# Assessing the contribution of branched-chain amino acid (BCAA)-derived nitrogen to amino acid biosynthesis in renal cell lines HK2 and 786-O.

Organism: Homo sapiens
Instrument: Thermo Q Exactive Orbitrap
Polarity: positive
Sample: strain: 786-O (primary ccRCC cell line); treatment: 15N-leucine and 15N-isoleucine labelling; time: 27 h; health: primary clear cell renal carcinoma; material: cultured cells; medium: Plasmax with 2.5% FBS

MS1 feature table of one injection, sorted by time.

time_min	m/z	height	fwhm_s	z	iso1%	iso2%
0.11	98.984	5.9e5	14	-	-	-
0.16	83.060	1.9e6	8	-	-	-
0.50	83.060	1.9e6	30	-	-	-
0.50	98.984	5.9e5	17	-	-	-
0.72	98.984	5.9e5	9	-	-	-
0.76	146.165	9.0e5	41	-	-	-
0.82	98.984	6.1e5	9	-	-	-
1.13	98.984	5.8e5	7	-	-	-
1.15	101.071	1.5e6	25	-	-	-
1.15	235.912	1.0e6	76	-	-	-
1.17	233.914	1.1e6	76	-	-	-
1.17	88.075	6.6e5	61	-	-	-
1.17	237.911	2.5e5	75	-	-	-
1.34	665.477	1.9e6	6	2	67	-
1.34	694.499	1.4e6	5	2	74	-
1.34	723.517	1.2e6	5	2	76	-
1.36	607.438	2.1e6	9	2	68	-
1.36	636.458	1.9e6	9	2	68	-
1.36	492.323	1.1e6	5	-	-	-
1.36	548.346	1.1e6	5	-	-	-
1.36	592.372	7.0e5	5	-	-	-
1.36	512.415	6.5e5	6	-	-	-
1.36	668.072	3.2e5	5	-	-	-
1.38	549.396	2.7e6	9	2	59	-
1.38	520.376	2.5e6	11	2	60	-
1.38	578.417	2.5e6	9	2	61	-
1.38	491.355	2.4e6	13	2	56	-
1.38	460.293	2.4e6	6	-	-	-
1.38	504.319	2.0e6	5	-	-	-
1.38	416.267	1.7e6	6	-	-	-
1.38	468.389	9.6e5	5	-	-	-
1.38	702.519	8.6e5	4	2	127	-
1.38	424.362	8.4e5	5	-	-	-
1.38	380.336	7.9e5	5	-	-	-
1.38	336.310	7.6e5	5	-	-	-
1.38	465.249	6.7e5	5	-	-	-
1.40	528.391	2.7e6	6	2	66	-
1.40	483.357	2.4e6	6	2	54	-
1.40	723.541	2.4e6	8	2	97	-
1.40	586.433	2.4e6	5	-	-	-
1.40	462.334	2.3e6	11	2	46	-
1.40	615.956	2.1e6	6	-	-	-
1.40	541.397	2.0e6	4	2	104	-
1.40	627.472	1.9e6	6	-	-	-
1.40	592.433	1.7e6	5	-	-	-
1.40	598.953	1.6e6	6	-	-	-
1.40	599.941	1.6e6	5	-	-	-
1.40	644.478	1.4e6	5	-	-	-
1.40	673.997	1.2e6	6	-	-	-
1.40	621.455	1.2e6	4	2	70	-
1.40	685.514	1.1e6	6	-	-	-
1.40	599.437	9.1e5	5	-	-	-
1.42	665.500	3.4e6	9	2	75	-
1.42	149.023	2.6e6	19	-	-	-
1.42	694.521	2.6e6	8	2	81	-
1.42	511.389	2.6e6	6	-	-	-
1.42	569.430	2.2e6	6	2	73	-
1.42	470.350	2.1e6	8	-	-	-
1.42	570.921	2.0e6	8	2	104	-
1.42	644.977	1.9e6	5	-	-	-
1.42	453.347	1.9e6	8	2	55	-
1.42	540.911	1.7e6	8	-	-	-
1.42	505.370	1.6e6	10	-	-	-
1.42	534.391	1.5e6	10	2	61	-
1.42	563.412	1.4e6	8	-	-	-
1.42	499.872	1.4e6	5	-	-	-
1.42	469.342	1.2e6	5	-	-	-
1.42	657.982	1.2e6	6	-	-	-
1.42	650.475	8.4e5	5	-	-	-
1.45	686.502	3.2e6	10	1	45	-
1.45	605.668	3.1e6	10	-	-	-
1.45	574.362	2.3e6	9	-	-	-
1.45	568.218	2.2e6	13	-	-	-
1.45	495.339	2.2e6	14	-	-	-
1.45	652.744	2.1e6	11	-	-	-
1.45	744.544	1.9e6	10	-	-	-
1.45	568.362	1.9e6	11	-	-	-
1.45	512.880	1.9e6	6	-	-	-
1.45	741.476	1.7e6	9	2	74	-
1.45	482.870	1.6e6	8	-	-	-
1.45	299.161	1.5e6	6	-	-	-
1.45	557.914	1.4e6	8	-	-	-
1.45	517.352	1.3e6	5	-	-	-
1.45	476.349	1.3e6	6	-	-	-
1.45	653.426	1.2e6	8	2	93	-
1.45	521.381	1.2e6	6	-	-	-
1.45	688.517	1.2e6	9	-	-	-
1.45	746.561	1.0e6	5	-	-	-
1.47	726.454	3.4e6	8	-	-	-
1.47	664.617	3.4e6	10	-	-	-
1.47	586.800	3.4e6	10	-	-	-
1.47	399.248	3.4e6	18	-	-	-
1.47	618.389	3.2e6	8	-	-	-
1.47	673.623	3.2e6	6	-	-	-
1.47	681.594	3.2e6	10	3	75	-
1.47	584.435	3.1e6	10	-	-	-
1.47	674.256	3.0e6	11	3	110	-
1.47	587.087	3.0e6	11	-	-	-
1.47	647.007	2.9e6	10	-	-	-
1.47	624.536	2.8e6	8	-	-	-
1.47	655.812	2.8e6	10	-	-	-
1.47	606.098	2.7e6	11	-	-	-
1.47	630.826	2.6e6	10	-	-	-
1.47	647.207	2.6e6	13	-	-	-
1.47	618.677	2.6e6	9	-	-	-
1.47	629.597	2.5e6	10	-	-	-
1.47	708.843	2.5e6	10	-	-	-
1.47	710.944	2.5e6	5	-	-	-
1.47	611.986	2.4e6	8	-	-	-
1.47	620.591	2.4e6	13	-	-	-
1.47	708.487	2.4e6	14	-	-	-
1.47	638.202	2.4e6	15	-	-	-
1.47	574.507	2.4e6	16	-	-	-
1.47	637.258	2.3e6	11	-	-	-
1.47	556.853	2.3e6	10	3	74	-
1.47	630.476	2.3e6	9	-	-	-
1.47	647.407	2.3e6	11	-	-	-
1.47	660.082	2.3e6	10	-	-	-
1.47	746.524	2.3e6	13	-	-	-
1.47	624.966	2.3e6	8	-	-	-
1.47	689.098	2.2e6	13	3	70	-
1.47	599.809	2.2e6	14	-	-	-
1.47	631.254	2.2e6	6	-	-	-
1.47	567.932	2.2e6	10	-	-	-
1.47	664.416	2.2e6	9	-	-	-
1.47	674.089	2.1e6	8	3	175	-
1.47	682.629	2.1e6	8	-	-	-
1.47	473.326	2.1e6	8	-	-	-
1.47	666.751	2.1e6	10	3	193	-
1.47	642.477	1.9e6	10	-	-	-
1.47	673.221	1.9e6	6	-	-	-
1.47	602.981	1.9e6	6	-	-	-
1.47	571.362	1.9e6	8	3	124	-
1.47	665.018	1.8e6	11	-	-	-
1.47	743.864	1.8e6	10	-	-	-
1.47	744.064	1.8e6	14	-	-	-
1.47	650.124	1.7e6	8	-	-	-
1.47	603.381	1.7e6	6	-	-	-
1.47	646.806	1.7e6	8	-	-	-
1.47	744.264	1.7e6	6	-	-	-
1.47	656.126	1.7e6	10	-	-	-
1.47	638.603	1.6e6	6	-	-	-
1.47	433.331	1.4e6	8	-	-	-
1.47	555.496	1.4e6	9	-	-	-
1.47	567.788	1.3e6	8	-	-	-
1.47	539.365	1.2e6	5	-	-	-
1.49	618.247	3.4e6	11	-	-	-
1.49	646.471	3.3e6	11	-	-	-
1.49	574.221	3.3e6	9	-	-	-
1.49	599.665	3.3e6	14	-	-	-
1.49	624.823	3.2e6	11	-	-	-
1.49	580.797	3.1e6	10	-	-	-
1.49	691.033	3.1e6	10	-	-	-
1.49	700.038	3.1e6	10	-	-	-
1.49	612.244	3.0e6	11	-	-	-
1.49	652.076	3.0e6	9	-	-	-
1.49	673.422	3.0e6	10	-	-	-
1.49	587.229	2.9e6	11	-	-	-
1.49	726.254	2.9e6	13	-	-	-
1.49	691.233	2.7e6	10	-	-	-
1.49	586.037	2.7e6	9	3	144	-
1.49	656.013	2.7e6	11	-	-	-
1.49	691.435	2.7e6	8	-	-	-
1.49	688.932	2.5e6	9	3	77	-
1.49	735.460	2.5e6	9	-	-	-
1.49	557.021	2.5e6	8	-	-	-
1.49	611.786	2.4e6	9	-	-	-
1.49	643.548	2.4e6	10	-	-	-
1.49	585.571	2.4e6	5	-	-	-
1.49	717.449	2.4e6	10	1	61	-
1.49	735.260	2.4e6	11	-	-	-
1.49	629.195	2.4e6	9	-	-	-
1.49	643.691	2.4e6	8	-	-	-
1.49	696.269	2.3e6	10	3	104	-
1.49	664.818	2.3e6	15	-	-	-
1.49	451.313	2.3e6	10	-	-	-
1.49	656.269	2.2e6	8	-	-	-
1.49	735.059	2.2e6	14	-	-	-
1.49	620.391	2.1e6	10	-	-	-
1.49	681.427	2.1e6	9	3	137	-
1.49	605.525	2.1e6	11	-	-	-
1.49	624.393	2.1e6	8	-	-	-
1.49	561.642	2.1e6	10	-	-	-
1.49	699.837	2.1e6	14	-	-	-
1.49	649.837	2.1e6	13	-	-	-
1.49	549.683	2.1e6	9	-	-	-
1.49	656.414	2.0e6	11	-	-	-
1.49	664.461	2.0e6	9	-	-	-
1.49	717.649	2.0e6	9	-	-	-
1.49	629.797	2.0e6	6	-	-	-
1.49	700.239	1.9e6	10	-	-	-
1.49	586.656	1.9e6	9	-	-	-
1.49	630.899	1.9e6	5	-	-	-
1.49	587.371	1.8e6	10	-	-	-
1.49	564.024	1.8e6	6	-	-	-
1.49	638.002	1.7e6	9	-	-	-
1.49	655.611	1.7e6	10	-	-	-
1.49	690.832	1.7e6	8	-	-	-
1.49	574.078	1.6e6	9	-	-	-
1.49	719.464	1.6e6	11	-	-	-
1.49	456.353	1.5e6	5	-	-	-
1.49	675.437	1.5e6	15	-	-	-
1.49	611.814	1.5e6	11	-	-	-
1.49	682.027	1.4e6	8	-	-	-
1.49	697.952	1.4e6	9	-	-	-
1.49	541.023	1.3e6	8	-	-	-
1.49	718.616	1.2e6	11	-	-	-
1.51	704.477	3.4e6	10	-	-	-
1.51	389.043	3.4e6	10	-	-	-
1.51	676.481	3.2e6	13	-	-	-
1.51	690.461	3.2e6	10	-	-	-
1.51	608.719	2.9e6	9	-	-	-
1.51	396.331	2.9e6	11	-	-	-
1.51	382.315	2.8e6	11	-	-	-
1.51	564.191	2.6e6	10	3	104	-
1.51	643.405	2.6e6	13	-	-	-
1.51	620.792	2.5e6	11	-	-	-
1.51	364.196	2.4e6	9	-	-	-
1.51	649.981	2.4e6	13	-	-	-
1.51	574.652	2.2e6	8	-	-	-
1.51	676.445	2.2e6	10	-	-	-
1.51	703.773	2.1e6	9	-	-	-
1.51	703.606	2.0e6	12	3	100	-
1.51	734.486	2.0e6	5	-	-	-
1.51	655.983	1.9e6	9	-	-	-
1.51	352.305	1.9e6	13	-	-	-
1.51	717.849	1.9e6	9	-	-	-
1.51	543.020	1.7e6	13	-	-	-
1.51	593.663	1.7e6	13	-	-	-
1.51	720.469	1.6e6	9	-	-	-
1.51	338.289	1.6e6	6	-	-	-
1.51	603.181	1.6e6	9	-	-	-
1.51	673.824	1.6e6	13	-	-	-
1.51	620.992	1.6e6	8	-	-	-
1.51	621.393	1.5e6	6	-	-	-
1.51	561.929	1.5e6	8	-	-	-
1.51	711.111	1.4e6	10	-	-	-
1.51	549.516	1.4e6	9	-	-	-
1.51	649.694	1.3e6	9	-	-	-
1.51	665.219	1.2e6	5	-	-	-
1.51	434.302	1.1e6	8	-	-	-
1.51	748.503	1.0e6	8	-	-	-
1.53	489.077	2.6e6	9	-	-	-
1.53	555.353	2.2e6	12	-	-	-
1.53	344.034	2.2e6	14	-	-	-
1.53	349.257	2.1e6	10	-	-	-
1.53	341.195	1.9e6	10	-	-	-
1.53	618.104	1.2e6	11	-	-	-
1.55	140.010	3.2e6	15	-	-	-
1.55	421.258	2.7e6	12	-	-	-
1.55	423.274	2.7e6	9	-	-	-
1.55	618.404	2.6e6	9	-	-	-
1.55	362.180	2.5e6	9	-	-	-
1.55	659.415	2.4e6	10	-	-	-
1.55	389.180	1.8e6	10	-	-	-
1.55	174.992	1.7e6	13	-	-	-
1.55	489.313	1.6e6	6	-	-	-
1.55	380.190	1.3e6	5	-	-	-
1.55	431.035	1.1e6	6	-	-	-
1.57	308.242	3.3e6	12	-	-	-
1.57	331.208	3.1e6	8	-	-	-
1.57	472.310	2.9e6	9	-	-	-
1.57	250.164	2.8e6	8	-	-	-
1.57	401.261	2.6e6	10	-	-	-
1.57	467.300	2.2e6	8	-	-	-
1.57	346.031	2.1e6	14	-	-	-
1.57	445.287	2.0e6	9	-	-	-
1.57	516.337	1.8e6	8	-	-	-
1.57	197.057	1.7e6	8	-	-	-
1.57	460.274	1.7e6	10	-	-	-
1.57	579.369	1.7e6	13	-	-	-
1.57	511.327	1.6e6	6	-	-	-
1.57	591.343	1.5e6	6	-	-	-
1.57	569.331	1.5e6	10	-	-	-
1.57	504.299	1.5e6	11	-	-	-
1.57	665.418	1.4e6	8	-	-	-
1.57	288.252	1.2e6	19	-	-	-
1.59	342.248	3.2e6	9	-	-	-
1.59	161.080	3.0e6	8	-	-	-
1.59	416.248	2.8e6	9	-	-	-
1.59	738.444	2.7e6	10	2	65	-
1.59	357.235	2.5e6	9	-	-	-
1.59	143.070	2.3e6	9	-	-	-
1.59	295.211	2.0e6	9	-	-	-
1.59	356.263	2.0e6	9	-	-	-
1.59	266.159	2.0e6	13	-	-	-
1.59	443.272	1.8e6	8	-	-	-
1.59	344.119	1.8e6	8	-	-	-
1.59	525.305	1.6e6	6	-	-	-
1.59	307.211	1.6e6	9	-	-	-
1.59	385.146	1.5e6	5	-	-	-
1.59	291.179	1.5e6	9	-	-	-
1.59	139.015	1.5e6	6	-	-	-
1.59	183.078	1.4e6	18	-	-	-
1.59	430.301	1.4e6	5	-	-	-
1.59	115.075	1.2e6	14	-	-	-
1.62	402.269	2.9e6	9	-	-	-
1.62	377.232	2.8e6	9	-	-	-
1.62	293.195	2.5e6	10	-	-	-
1.62	372.258	2.4e6	9	-	-	-
1.62	446.295	2.1e6	8	-	-	-
1.62	400.253	2.0e6	15	-	-	-
1.62	481.279	1.5e6	8	-	-	-
1.62	618.331	1.4e6	8	-	-	-
1.62	490.321	1.2e6	11	-	-	-
1.62	266.196	1.2e6	8	-	-	-
1.62	222.133	1.1e6	15	-	-	-
1.64	326.217	3.0e6	8	-	-	-
1.64	452.276	3.0e6	8	-	-	-
1.64	309.190	2.6e6	8	-	-	-
1.64	281.195	2.5e6	9	-	-	-
1.64	430.264	2.4e6	10	-	-	-
1.64	266.172	2.3e6	6	-	-	-
1.64	258.278	2.1e6	8	-	-	-
1.64	101.060	1.3e6	14	-	-	-
1.64	298.222	1.3e6	9	-	-	-
1.64	111.044	1.1e6	13	-	-	-
1.64	342.175	9.9e5	9	-	-	-
1.64	214.180	9.8e5	6	-	-	-
1.66	534.311	3.2e6	12	-	-	-
1.66	284.206	2.4e6	9	-	-	-
1.66	301.125	2.2e6	5	-	-	-
1.66	311.206	1.8e6	9	-	-	-
1.66	232.190	1.8e6	5	-	-	-
1.66	325.221	1.7e6	10	-	-	-
1.66	574.306	1.6e6	6	-	-	-
1.66	290.159	1.6e6	14	-	-	-
1.66	666.389	1.5e6	11	-	-	-
1.66	240.143	1.3e6	9	-	-	-
1.66	437.235	1.1e6	6	-	-	-
1.66	260.185	9.9e5	13	-	-	-
1.68	155.070	2.7e6	10	-	-	-
1.68	297.190	2.5e6	10	-	-	-
1.68	237.169	2.3e6	6	-	-	-
1.68	530.279	2.0e6	8	-	-	-
1.68	622.362	1.9e6	13	-	-	-
1.68	352.232	1.7e6	5	-	-	-
1.68	265.164	1.6e6	5	-	-	-
1.68	371.326	1.5e6	5	-	-	-
1.68	356.227	1.4e6	5	-	-	-
1.68	282.190	1.3e6	5	-	-	-
1.68	415.253	8.7e5	5	-	-	-
1.70	371.227	3.4e6	9	-	-	-
1.70	193.143	2.7e6	6	-	-	-
1.70	223.154	2.7e6	6	-	-	-
1.70	288.180	2.4e6	8	-	-	-
1.70	172.133	2.2e6	15	-	-	-
1.70	486.253	2.1e6	10	-	-	-
1.70	386.238	2.0e6	13	-	-	-
1.70	240.232	1.7e6	6	-	-	-
1.70	462.290	1.7e6	8	-	-	-
1.70	183.101	1.3e6	15	-	-	-
1.70	393.208	1.2e6	6	-	-	-
1.70	251.163	1.1e6	15	-	-	-
1.70	256.154	1.1e6	13	-	-	-
1.70	298.149	1.1e6	5	-	-	-
1.70	286.164	9.8e5	14	-	-	-
1.70	365.277	9.0e5	10	-	-	-
1.72	225.123	2.9e6	19	-	-	-
1.72	416.212	2.6e6	9	-	-	-
1.72	578.337	2.4e6	13	-	-	-
1.72	418.264	2.0e6	9	-	-	-
1.72	367.196	1.9e6	5	-	-	-
1.72	263.130	1.6e6	6	-	-	-
1.72	352.195	1.1e6	5	-	-	-
1.72	287.196	7.9e5	6	-	-	-
1.72	169.086	7.5e5	14	-	-	-
1.74	453.342	2.9e6	6	-	-	-
1.74	209.138	2.6e6	11	-	-	-
1.74	305.156	2.6e6	8	-	-	-
1.74	330.211	2.6e6	8	-	-	-
1.74	198.148	2.5e6	6	-	-	-
1.74	374.238	2.4e6	9	-	-	-
1.74	216.159	2.3e6	6	-	-	-
1.74	233.033	2.3e6	5	-	-	-
1.74	398.201	2.2e6	8	-	-	-
1.74	460.238	2.2e6	13	-	-	-
1.74	442.227	2.2e6	9	-	-	-
1.74	315.202	1.9e6	6	-	-	-
1.74	284.133	1.8e6	6	-	-	-
1.74	342.211	1.8e6	9	-	-	-
1.74	444.244	1.7e6	9	-	-	-
1.74	360.222	1.7e6	5	-	-	-
1.74	404.248	1.6e6	5	-	-	-
1.74	504.264	1.6e6	8	-	-	-
1.74	354.175	1.6e6	5	-	-	-
1.74	388.218	1.4e6	5	-	-	-
1.74	349.182	1.4e6	6	-	-	-
1.74	548.290	1.3e6	6	-	-	-
1.74	176.074	1.1e6	6	-	-	-
1.74	340.259	1.1e6	6	-	-	-
1.74	366.211	1.0e6	9	-	-	-
1.74	202.143	9.8e5	5	-	-	-
1.74	214.143	8.7e5	11	-	-	-
1.76	226.128	3.2e6	8	-	-	-
1.76	279.143	3.0e6	9	-	-	-
1.76	259.176	3.0e6	6	-	-	-
1.76	191.091	2.8e6	9	-	-	-
1.76	298.185	2.6e6	10	-	-	-
1.76	296.170	2.5e6	15	-	-	-
